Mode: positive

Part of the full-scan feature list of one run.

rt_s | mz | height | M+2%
334 | 121.955 | 5.1e0 | -
335 | 126.968 | 1.6e1 | -
335 | 130.969 | 1.6e1 | -
336 | 297.079 | 1.1e1 | -
336 | 153.122 | 6.1e0 | -
336 | 444.764 | 5.1e0 | -
337 | 301.864 | 1.1e1 | -
337 | 103.963 | 1.0e1 | -
337 | 433.136 | 6.1e0 | -
337 | 743.572 | 4.1e0 | -
338 | 128.951 | 1.8e1 | -
338 | 102.506 | 1.0e1 | -
338 | 307.076 | 6.1e0 | -
339 | 267.899 | 1.1e1 | -
340 | 144.970 | 1.4e1 | -
340 | 185.989 | 8.7e0 | -
340 | 438.746 | 4.1e0 | -
341 | 159.966 | 1.2e1 | -
341 | 306.888 | 1.1e1 | -
341 | 211.434 | 7.1e0 | -
342 | 108.516 | 1.2e1 | -
342 | 199.918 | 3.0e0 | -
343 | 100.958 | 1.4e1 | -
343 | 617.135 | 7.6e0 | -
344 | 368.122 | 1.3e1 | -
344 | 391.283 | 1.2e1 | -
345 | 313.910 | 1.2e1 | -
345 | 124.957 | 1.0e1 | -
348 | 102.010 | 6.9e0 | -
348 | 187.988 | 5.1e0 | -
349 | 147.956 | 1.4e1 | -
349 | 266.889 | 8.1e0 | -
350 | 119.955 | 1.6e1 | -
350 | 118.959 | 9.9e0 | -
350 | 127.970 | 6.1e0 | -
351 | 223.992 | 1.1e1 | -
351 | 144.964 | 6.1e0 | -
352 | 155.976 | 9.1e0 | -
352 | 109.514 | 3.0e0 | -
353 | 112.957 | 1.5e1 | -
